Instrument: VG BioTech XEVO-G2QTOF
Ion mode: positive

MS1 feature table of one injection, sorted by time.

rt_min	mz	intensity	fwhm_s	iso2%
7.37	110.522	3.0e2	1	-
7.38	111.522	3.4e2	4	-
7.38	158.003	3.6e2	1	-
7.38	214.083	2.6e2	1	-
7.38	159.961	2.6e2	1	-
7.39	159.965	3.3e2	1	-
7.39	171.152	2.8e2	1	-
7.40	128.951	4.2e2	1	-
7.41	184.986	5.4e2	4	-
7.41	111.520	3.9e2	2	-
7.41	214.088	3.3e2	1	-
7.41	158.005	2.8e2	1	-
7.41	111.984	2.6e2	1	-
7.41	111.524	2.9e2	0	-
7.41	141.960	4.8e2	1	-
7.41	154.992	2.8e2	1	-
7.42	199.989	5.3e2	1	-
7.42	113.967	3.0e2	1	-
7.42	139.989	2.6e2	1	-
7.43	113.964	3.1e2	1	-
7.43	169.978	3.5e2	1	-
7.43	137.987	3.1e2	1	-
7.44	128.948	3.2e2	1	-
7.44	199.989	4.5e2	1	-
7.45	171.992	3.7e2	2	-
7.46	112.520	2.6e2	1	-
7.46	110.521	2.7e2	1	-
7.47	199.990	3.3e2	1	-
7.48	139.989	2.8e2	1	-
7.48	154.990	4.3e2	5	-
7.48	288.292	6.3e2	5	-
7.49	128.951	4.2e2	1	-
7.49	159.966	2.8e2	1	-
7.50	110.521	4.4e2	0	-
7.50	156.965	2.7e2	1	-
7.51	199.987	4.4e2	2	-
7.51	158.004	3.6e2	1	-
7.52	111.523	3.6e2	1	-
7.52	169.979	3.7e2	3	-
7.52	182.985	5.5e2	4	-
7.52	158.001	3.3e2	1	-
7.53	113.964	3.3e2	6	-
7.53	154.994	2.7e2	1	-
7.54	154.989	4.3e2	1	-
7.54	111.522	4.5e2	2	-
7.55	199.989	4.4e2	3	-
7.55	137.988	2.9e2	2	-
7.55	111.518	2.6e2	1	-
7.56	171.992	4.6e2	1	-
7.56	158.001	2.7e2	1	-
7.56	110.518	2.7e2	1	-
7.57	169.978	3.2e2	1	-
7.58	137.988	2.9e2	1	-
7.58	158.004	3.6e2	5	-
7.59	184.985	5.6e2	2	-
7.59	110.521	4.1e2	1	-
7.59	182.989	3.7e2	1	-
7.60	113.963	2.8e2	1	-
7.60	171.993	3.8e2	1	-
7.60	214.253	3.8e2	1	-
7.60	130.010	2.8e2	1	-
7.60	182.983	2.9e2	1	-
7.61	169.977	3.1e2	3	-
7.62	182.985	4.7e2	1	-
7.62	171.149	3.7e2	2	-
7.62	158.004	3.4e2	3	-
7.62	182.989	3.6e2	2	-
7.62	171.151	3.1e2	1	-
7.63	171.996	4.0e2	1	-
7.63	154.991	5.0e2	3	-
7.63	111.519	3.3e2	1	-
7.63	128.950	3.0e2	2	-
7.63	169.979	2.9e2	1	-
7.63	113.017	3.1e2	4	-
7.64	159.965	2.7e2	3	-
7.64	128.952	3.0e2	0	-
7.66	182.984	4.9e2	2	-
7.66	111.522	4.3e2	2	-
7.67	223.989	2.7e2	1	-
7.68	113.964	2.9e2	1	-
7.68	288.300	2.6e2	1	-
7.68	171.997	3.4e2	0	-
7.68	156.965	2.6e2	1	-
7.68	158.006	4.1e2	1	-
7.68	199.989	4.2e2	4	-
7.69	182.985	4.5e2	1	-
7.69	137.990	3.6e2	1	-
7.69	111.521	4.8e2	2	-
7.69	182.962	3.3e2	1	-
7.69	154.991	3.3e2	4	-
7.70	182.988	3.8e2	1	-
7.70	171.150	2.8e2	1	-
7.70	137.988	3.6e2	4	-
7.71	184.987	5.8e2	5	-
7.71	113.963	3.1e2	1	-
7.71	149.022	3.6e2	1	-
7.71	199.985	2.8e2	1	-
7.72	159.966	2.8e2	1	-
7.73	137.987	3.5e2	3	-
7.73	169.977	3.5e2	4	-
7.73	139.988	3.4e2	6	-
7.73	113.019	2.7e2	2	-
7.73	109.023	2.7e2	1	-
7.73	182.986	5.9e2	1	-
7.74	182.983	5.8e2	1	-
7.74	171.995	3.4e2	1	-
7.75	186.984	3.5e2	1	-
7.75	184.984	3.5e2	1	-
7.76	154.989	3.9e2	1	-
7.76	182.986	6.1e2	1	-
7.76	154.992	2.8e2	1	-
7.76	130.009	2.7e2	1	-
7.77	184.982	3.5e2	1	-
7.77	111.521	4.6e2	2	-
7.77	158.004	4.3e2	1	-
7.78	113.016	2.9e2	1	-
7.78	171.995	3.3e2	1	-
7.78	112.519	2.6e2	1	-
7.79	159.965	2.8e2	1	-
7.79	171.148	2.6e2	2	-
7.79	171.151	3.4e2	1	-
7.79	154.989	3.0e2	1	-
7.79	113.016	2.9e2	1	-
7.80	110.522	2.6e2	1	-
7.80	199.990	4.2e2	1	-
7.80	158.002	3.2e2	1	-
7.81	139.988	3.9e2	2	-
7.81	112.519	2.6e2	1	-
7.81	111.521	4.6e2	1	-
7.81	140.995	2.8e2	1	-
7.81	113.018	3.8e2	1	-
7.81	154.987	2.6e2	1	-
7.82	113.966	2.7e2	2	-
7.83	169.981	3.8e2	0	-
7.83	199.990	4.0e2	2	-
7.83	171.998	2.6e2	1	-
7.85	137.988	3.6e2	1	-
7.85	159.966	2.8e2	1	-
7.85	156.969	2.6e2	2	-
7.85	141.959	3.9e2	3	-
7.85	158.002	3.1e2	2	-
7.85	171.149	2.9e2	1	-
7.86	171.993	2.6e2	1	-
7.87	111.519	3.2e2	1	-
7.87	154.991	3.9e2	1	-
7.88	184.983	4.1e2	1	-
7.88	184.991	2.7e2	1	-
7.89	171.995	2.7e2	1	-
7.89	110.521	2.6e2	3	-
7.89	154.990	3.2e2	1	-
7.90	199.988	4.4e2	1	-
7.90	112.519	3.8e2	2	-
7.91	171.149	3.3e2	1	-
7.91	113.965	2.9e2	2	-
7.91	169.979	3.6e2	3	-
7.91	171.992	3.6e2	1	-
7.91	137.988	3.1e2	1	-
7.91	199.994	3.1e2	1	-
7.92	154.993	3.2e2	2	-
7.93	111.521	4.2e2	2	-
7.94	158.004	3.2e2	5	-
7.94	199.986	3.9e2	1	-
7.94	110.521	2.6e2	1	-
7.95	199.989	4.2e2	1	-
7.95	171.994	3.9e2	3	-
7.95	128.951	4.6e2	2	-
7.96	158.007	3.4e2	1	-
7.97	141.960	4.7e2	1	-
7.97	113.016	3.1e2	2	-
7.98	158.003	3.9e2	1	-
7.98	113.964	3.4e2	1	-
7.98	199.994	3.2e2	1	-
7.99	137.987	3.0e2	2	-
7.99	128.949	3.2e2	1	-
7.99	159.965	2.6e2	2	-
7.99	169.978	3.4e2	4	-
7.99	110.521	3.3e2	2	-
8.00	128.950	3.1e2	1	-
8.00	184.987	6.3e2	7	-
8.00	159.962	3.1e2	1	-
8.01	154.990	4.5e2	1	-
8.01	171.150	3.8e2	1	-
8.02	139.987	3.3e2	1	-
8.02	111.522	5.2e2	1	-
8.02	113.015	2.9e2	1	-
8.03	199.989	3.7e2	1	-
8.03	156.967	2.7e2	1	-
8.04	112.517	2.8e2	1	-
8.04	159.964	2.9e2	2	-
8.04	113.964	3.0e2	2	-
8.05	139.987	3.9e2	1	-
8.05	128.952	4.0e2	1	-
8.06	171.993	3.8e2	1	-
8.06	130.964	3.5e2	1	-
8.07	182.986	5.3e2	13	-
8.07	199.989	3.6e2	2	-
8.08	110.523	3.7e2	1	-
8.09	159.966	2.9e2	1	-
8.09	182.962	3.0e2	1	-
8.09	139.989	3.5e2	3	-
